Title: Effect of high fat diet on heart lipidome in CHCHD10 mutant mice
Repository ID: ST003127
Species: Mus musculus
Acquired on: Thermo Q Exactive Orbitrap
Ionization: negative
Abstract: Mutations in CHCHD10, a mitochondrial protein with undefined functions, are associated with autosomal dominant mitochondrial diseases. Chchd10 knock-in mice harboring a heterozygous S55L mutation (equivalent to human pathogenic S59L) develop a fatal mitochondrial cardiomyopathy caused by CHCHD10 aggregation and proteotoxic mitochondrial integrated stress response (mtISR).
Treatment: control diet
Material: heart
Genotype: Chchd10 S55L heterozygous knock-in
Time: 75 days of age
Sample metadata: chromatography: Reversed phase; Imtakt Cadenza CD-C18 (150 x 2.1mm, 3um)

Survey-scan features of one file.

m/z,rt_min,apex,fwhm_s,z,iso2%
863.6142,20.25,3.9e5,9,1,16
910.6559,20.25,3.7e5,12,-,-
857.6759,20.25,3.4e5,11,1,20
816.6140,20.25,3.1e5,16,-,-
819.6225,20.25,1.0e5,5,-,-
982.6003,20.25,9.9e4,11,1,-
1518.2126,20.25,8.7e4,7,-,-
931.5994,20.25,8.2e4,9,1,-
1500.1873,20.25,7.3e4,6,1,-
896.6384,20.25,5.2e4,13,-,-
754.6210,20.25,4.6e4,6,-,-
930.5847,20.25,4.4e4,6,-,-
1240.6633,20.25,4.3e4,14,-,-
849.6707,20.27,2.1e5,9,1,-
868.6098,20.27,1.9e5,13,1,-
836.5928,20.27,1.6e5,11,1,48
632.8867,20.27,1.4e5,15,-,-
1002.7119,20.27,7.7e4,14,1,-
1364.8498,20.27,5.2e4,8,-,-
962.5670,20.27,4.9e4,19,-,-
1517.2075,20.27,4.6e4,5,-,-
978.6426,20.27,4.3e4,6,-,-
852.6573,20.29,3.0e5,12,1,17
634.8819,20.29,2.9e5,14,1,29
601.8963,20.29,6.8e4,14,-,-
572.5013,20.29,5.7e4,15,-,-
786.6026,20.29,5.7e4,9,-,-
603.8930,20.29,5.7e4,13,-,-
593.3720,20.29,4.9e4,5,-,-
248.9218,20.29,4.4e4,20,-,-
904.5822,20.29,4.2e4,6,-,-
828.5934,20.31,3.8e5,9,1,-
231.9317,20.31,3.4e5,117,-,-
835.6376,20.31,1.6e5,6,-,-
807.6162,20.31,1.5e5,9,1,-
312.1725,20.31,1.5e5,11,-,-
757.6201,20.31,1.4e5,9,1,-
869.6462,20.31,1.4e5,27,1,-
953.6237,20.31,1.4e5,14,1,-
265.1482,20.31,1.3e5,13,-,-
828.5315,20.31,1.2e5,8,-,-
1277.7221,20.31,1.0e5,13,1,-
869.6796,20.31,9.1e4,11,1,-
600.8969,20.31,6.5e4,13,-,-
604.8897,20.31,5.4e4,9,-,-
631.8905,20.31,5.0e4,12,-,-
570.9026,20.31,5.0e4,18,-,-
298.1564,20.31,4.7e4,18,-,-
313.1650,20.31,4.3e4,21,-,-
855.5487,20.33,2.8e5,12,1,-
633.8858,20.33,1.3e5,21,-,-
1237.7626,20.33,1.2e5,19,-,-
842.6308,20.33,9.5e4,14,-,-
902.6263,20.33,8.6e4,19,-,-
736.5676,20.33,7.6e4,8,1,-
716.5599,20.33,7.5e4,14,-,-
969.5874,20.33,6.5e4,25,-,-
854.5326,20.33,6.4e4,15,-,-
624.5335,20.33,5.9e4,13,-,-
923.5390,20.33,5.3e4,11,1,-
886.5550,20.33,5.0e4,23,-,-
868.5485,20.33,4.4e4,7,-,-
808.5872,20.35,5.1e5,9,1,15
906.5479,20.35,1.8e5,9,1,39
1235.7479,20.35,1.2e5,20,1,-
822.5726,20.35,1.0e5,8,-,-
650.9508,20.35,9.9e4,56,1,-
894.6636,20.35,8.4e4,13,1,-
826.6429,20.37,3.4e5,12,1,15
833.5701,20.37,1.0e5,12,-,-
974.5356,20.37,6.3e4,8,-,-
900.5295,20.37,5.1e4,18,1,-
1574.1451,20.37,5.1e4,8,1,-
960.6704,20.37,4.9e4,9,-,-
1560.1758,20.37,4.7e4,9,-,-
1552.2255,20.37,4.5e4,6,-,-
970.6066,20.37,4.4e4,11,-,-
870.5647,20.39,3.3e5,11,1,-
841.5723,20.39,1.9e5,11,-,-
887.5563,20.39,1.4e5,12,1,-
740.5616,20.39,1.3e5,11,1,-
1550.1507,20.39,8.3e4,6,1,-
938.5509,20.39,7.3e4,9,-,-
836.6369,20.39,7.0e4,12,-,-
1582.1563,20.39,4.5e4,8,-,-
1566.1820,20.39,4.4e4,11,1,-
1175.7530,20.39,4.4e4,16,1,-
940.6276,20.39,4.2e4,12,-,-
863.5548,20.41,4.4e5,11,1,-
872.6408,20.41,3.5e5,15,1,14
914.5525,20.41,3.0e5,11,1,-
819.6307,20.41,2.4e5,9,-,-
979.6368,20.41,1.5e5,14,1,-
783.6333,20.41,1.2e5,11,1,-
931.5417,20.41,1.1e5,12,1,-
860.5998,20.41,9.2e4,9,1,-
1577.2378,20.41,8.9e4,7,1,56
862.5384,20.41,6.7e4,6,-,-
1277.8480,20.41,6.6e4,9,1,-
1047.6247,20.41,5.6e4,12,-,-
